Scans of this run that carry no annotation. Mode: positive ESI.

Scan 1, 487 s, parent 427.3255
105.0331   22
118.9198   15
121.0974   21
135.9216   6
136.9284   8
162.9450   184
184.0738   26
185.1186   27
222.0208   58
264.2643   141
295.2037   47
368.3839   37
376.3914   37
412.3210   50
418.3006   8
418.3257   253
418.8232   149
427.3277   999

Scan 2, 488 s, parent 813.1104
184.0726   999
207.9986   25
615.6623   24
627.5433   49
628.5393   352
632.6372   41
633.6566   106
651.6537   73
672.6009   23
795.6483   22
795.7065   141

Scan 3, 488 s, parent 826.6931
184.0724   226
654.6177   104
655.6224   34
685.6172   57
778.6069   262
779.6160   66
808.6934   24
815.7024   999
816.7042   387
826.6808   355

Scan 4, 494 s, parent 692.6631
59.0622   102
301.1431   80
302.1479   48
413.2643   168
414.2707   252
577.5185   609
616.6056   26
657.5679   27
657.6013   31
675.5010   17
675.5980   24
692.6692   999

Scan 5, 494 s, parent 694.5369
579.5335   999
694.5461   601

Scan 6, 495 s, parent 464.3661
74.0988   642
88.1139   62
89.1139   25
102.1297   40
171.1360   27
185.1182   28
186.1614   21
256.2621   17
301.1405   41
343.0099   63
381.2212   61
404.2210   95
406.2284   32
417.3063   32
429.0856   33
431.0762   65
434.3457   65
434.8307   44
447.0995   55
447.1206   72
447.1387   17
464.3699   999

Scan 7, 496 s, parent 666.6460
264.2703   22
280.3250   23
282.2782   20
289.2570   15
290.2624   21
300.2905   49
314.2749   15
341.3046   31
342.3088   73
343.3167   49
363.2977   31
364.2957   38
365.2936   34
393.2417   22
551.5041   720
617.5493   16
631.5602   143
648.6375   165
648.6768   35
648.6998   21
649.5663   60
649.5938   29
666.6377   999

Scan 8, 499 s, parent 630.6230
313.2719   84
329.3260   458
341.3053   452
342.3123   25
357.3566   61
595.5853   999
612.6096   36
613.5983   74
630.6153   843

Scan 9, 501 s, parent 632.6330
203.1803   7
217.1942   8
252.2680   25
264.2684   298
282.2778   44
297.2589   13
298.2604   17
313.2736   73
315.2683   34
316.2728   32
359.3652   91
368.3916   11
389.3063   34
390.3092   56
391.3207   16
392.3231   22
597.5950   195
602.6280   20
614.5628   91
614.6192   85
615.6028   12
632.6268   999

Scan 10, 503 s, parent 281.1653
121.0288   40
122.0303   48
123.0329   34
149.0228   625
150.0260   768
151.0279   999
205.0855   32
206.0867   88
207.0907   144
281.1674   261

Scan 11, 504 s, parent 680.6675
59.0628   167
264.2689   15
321.2068   11
322.2104   14
381.2971   20
439.2074   11
495.2658   52
551.3295   62
604.6014   58
607.3913   94
620.4991   29
622.6140   13
663.4540   323
664.4517   12
680.6642   999

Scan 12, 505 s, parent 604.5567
252.2691   126
264.2685   999
282.2792   202
340.3586   38
574.5930   77
586.5935   278
602.6714   24

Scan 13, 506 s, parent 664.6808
268.3219   37
279.3189   24
280.3220   381
298.3318   65
616.6616   27
628.6606   123
646.6723   999
664.6814   268

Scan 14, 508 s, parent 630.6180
252.2675   121
264.2680   999
282.2795   196
600.6055   86
612.6088   337
628.6057   23

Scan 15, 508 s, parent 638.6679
268.3206   33
279.3213   27
280.3210   417
298.3322   60
339.2880   667
523.4706   27
590.6464   23
602.6440   100
603.5334   592
620.6573   999
621.5494   84
638.6624   304

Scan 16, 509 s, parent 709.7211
59.0642   23
88.1131   150
264.2646   20
265.2679   10
339.2883   7
340.2966   12
551.4789   10
589.5562   6
590.5577   11
594.5500   14
604.5976   79
608.5824   7
622.6029   20
622.6245   25
632.6189   20
632.6503   10
636.6148   8
649.4672   6
650.6511   6
664.4585   12
692.4689   11
692.4976   7
692.6225   9
692.6873   6
709.7114   999

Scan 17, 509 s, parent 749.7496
88.1143   30
101.1069   28
102.1290   319
184.0704   34
264.2701   50
265.2781   10
321.2130   11
349.2349   9
361.2806   26
364.2606   15
385.2739   12
386.2691   10
387.2939   28
390.2591   11
430.3467   22
493.3695   19
564.5074   9
628.5884   12
629.5425   15
630.5256   12
630.6167   219
631.6019   21
632.6227   44
648.5359   12
648.6073   32
648.6282   38
648.6675   19
649.6183   12
650.6357   44
651.5283   48
689.5427   26
714.6481   16
731.6765   10
732.4433   30
747.3110   13
749.7477   999

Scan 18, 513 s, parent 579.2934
301.1408   999
579.2934   171

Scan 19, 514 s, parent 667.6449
59.0642   26
337.2633   24
338.2698   22
339.2877   76
340.2926   103
341.3052   105
342.3098   128
365.3041   69
366.3059   87
367.3222   90
368.3252   60
369.3224   25
370.3402   32
393.2395   23
394.3317   22
552.5090   677
622.6045   24
631.5653   23
631.6053   31
631.6375   22
632.5640   999
649.6852   296
650.5483   24
650.5851   42
650.6086   54

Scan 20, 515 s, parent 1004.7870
551.5042   173
577.5167   853
613.5809   22
625.5030   30
713.5225   18
969.7437   97
969.7853   66
987.7516   35
987.7929   71
1004.7938   999

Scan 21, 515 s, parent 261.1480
98.9770   999
99.9803   313
139.9926   97
140.0039   408
141.0027   250
158.9947   137
159.0128   103
159.0324   408
160.0003   207
160.0342   512
177.0693   73
178.0491   73
200.0215   39
200.0615   39
200.9928   116
201.0661   348
220.0611   303
226.1091   164
226.1802   246
243.1809   43
244.1426   85

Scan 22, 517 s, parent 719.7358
88.1130   227
184.0725   35
339.2932   28
340.2923   27
419.3560   32
441.3122   18
577.5065   34
578.5252   508
600.6110   30
603.5335   17
604.5371   784
605.5352   17
618.5528   20
618.6120   130
632.6418   150
651.6443   26
659.6287   24
684.5905   34
684.6253   22
702.5119   59
702.5829   18
719.7380   999

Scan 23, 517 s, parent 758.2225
147.0658   13
184.0716   34
207.0319   12
221.0851   24
267.0034   6
281.0517   122
295.1099   7
326.9693   13
339.2829   6
341.0204   64
355.0726   40
415.0383   44
429.0825   65
429.1094   11
503.1063   91
504.1119   6
758.2205   999

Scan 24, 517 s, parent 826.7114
252.2692   26
264.2670   104
278.2881   19
552.4987   27
553.4940   19
553.5121   17
616.6362   20
627.5223   48
627.5470   31
628.6340   104
641.5837   16
646.6505   328
664.6570   21
685.6454   16
739.4757   29
808.6943   777
809.6182   19
826.7060   999

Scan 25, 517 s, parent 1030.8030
339.2886   108
577.5198   999
579.5365   23
603.5364   116
623.5029   42
651.5332   76
995.7479   43
1013.7865   85
1030.7998   870

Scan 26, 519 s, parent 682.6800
59.0629   66
264.2649   60
265.2758   16
339.2975   20
383.3397   73
495.2553   17
496.2421   22
496.2774   24
497.2710   113
552.3209   23
552.3458   28
553.3240   30
553.3413   38
567.5561   95
579.5284   28
601.5924   29
608.3907   67
609.3883   116
609.4192   19
615.5610   19
619.6276   259
624.6313   24
629.5886   15
633.6133   52
637.5552   20
637.6202   39
637.6342   27
647.5710   52
647.5899   48
647.6200   42
664.4628   15
664.6269   33
665.4628   484
665.5925   19
665.6474   48
682.6744   999

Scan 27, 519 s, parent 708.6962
59.0631   68
88.1124   40
339.2875   9
413.2567   13
429.2386   13
430.2370   10
431.2353   13
495.2780   11
551.4997   15
565.3594   23
567.5563   11
593.5265   56
593.5696   184
593.6057   15
607.3860   20
613.6093   12
621.6147   24
631.5927   8
645.6366   12
650.6367   8
650.6619   8
655.6505   20
659.6096   45
659.6386   24
663.4267   33
663.4583   8
673.5363   47
673.6333   8
673.6492   25
673.6790   49
690.6150   17
691.4600   29
691.4876   102
691.5250   17
691.6551   68
708.7031   999

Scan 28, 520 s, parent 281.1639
121.0260   36
122.0307   34
123.0321   35
149.0228   535
150.0260   839
151.0278   999
205.0840   29
206.0878   65
207.0905   171
281.1636   238

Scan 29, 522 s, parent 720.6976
59.0613   86
88.1103   50
102.1283   27
184.0749   51
313.1346   35
340.2916   26
341.3025   67
342.3105   146
343.3202   35
344.3042   48
345.3096   44
369.3450   43
391.2852   27
417.3279   30
418.3338   36
418.3471   60
419.3391   79
421.2872   24
421.3410   29
423.3523   38
578.5458   28
579.5126   114
579.5387   403
601.5237   35
605.5424   999
606.5827   47
619.6143   68
660.5534   24
671.6208   25
685.6113   302
685.6791   43
703.4662   28
703.4847   41
703.5315   79
703.6171   454
703.6977   38

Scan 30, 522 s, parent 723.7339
88.1121   234
580.3704   63
607.3882   63
618.6104   137
625.5239   78
636.6231   77
663.4551   245
706.4991   951
721.2790   56
723.7333   999

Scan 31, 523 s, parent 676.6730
325.2876   23
343.2976   143
390.3055   21
391.3172   34
417.3354   421
419.3528   104
641.5828   431
659.5964   999

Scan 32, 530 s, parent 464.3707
74.0974   600
88.1133   96
89.1198   29
102.1270   15
113.0617   16
151.0887   19
310.3084   18
343.0129   66
404.2818   31
447.1283   123
447.3378   32
447.4199   43
464.3653   999

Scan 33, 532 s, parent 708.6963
59.0627   270
264.2679   27
409.3293   25
603.5344   11
614.6226   12
632.6324   118
650.6468   25
706.4420   17
708.6945   999

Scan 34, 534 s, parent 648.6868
264.2676   62
268.3186   29
279.3167   16
280.2626   63
280.3205   388
282.2772   17
298.2696   11
298.3335   45
368.3860   12
613.5720   32
618.6776   12
630.6240   217
648.6857   999

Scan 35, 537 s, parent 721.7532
59.0625   14
88.1128   265
184.0746   9
266.2902   8
268.3006   10
339.2937   52
340.2938   46
347.2834   6
348.3284   8
397.2761   54
421.3670   43
422.3748   73
451.1988   6
580.5419   32
604.5463   5
605.5687   8
606.5489   38
606.5778   8
616.6384   22
634.6516   111
686.6172   182
703.7019   6
704.5905   9
704.6205   27
704.6448   20
704.6794   5
704.7354   8
719.3066   8
721.7543   999

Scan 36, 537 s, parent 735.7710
59.0645   22
86.0723   27
88.1132   30
102.1279   315
124.9967   19
177.1641   14
184.0727   295
185.0690   22
185.0785   28
268.3081   18
351.2422   19
387.3631   18
431.2760   15
551.4903   25
551.5218   21
577.5258   65
620.5665   43
634.6182   44
634.6510   165
636.6847   27
648.6232   30
685.6672   28
701.5729   24
717.6125   19
717.7025   15
718.7274   15
719.5084   128
719.5417   51
735.7672   999

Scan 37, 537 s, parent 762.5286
184.0717   80
577.5167   999
762.5349   521

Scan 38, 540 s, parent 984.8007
282.2745   5
310.3090   10
408.2823   8
577.5145   272
605.5488   160
984.8011   999

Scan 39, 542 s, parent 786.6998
88.1125   90
184.0723   875
207.9969   63
579.5366   41
601.5101   215
786.7018   999

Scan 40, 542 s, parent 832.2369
147.0641   10
184.0694   11
207.0317   10
221.0826   37
267.0005   11
281.0499   60
295.1047   14
341.0170   24
355.0710   212
400.9880   17
415.0380   18
429.0942   33
489.0569   5
503.1067   44
559.4219   5
577.1324   12
633.5815   6
691.6530   7
691.6812   7
745.4667   15
745.5646   6
772.6133   7
815.2111   10
815.7219   9
832.2430   999

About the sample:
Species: Mus musculus
Run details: method: QTOF positive mode; treatment: palmitate + oleate; genotype: wild type; material: macrophages
Dataset: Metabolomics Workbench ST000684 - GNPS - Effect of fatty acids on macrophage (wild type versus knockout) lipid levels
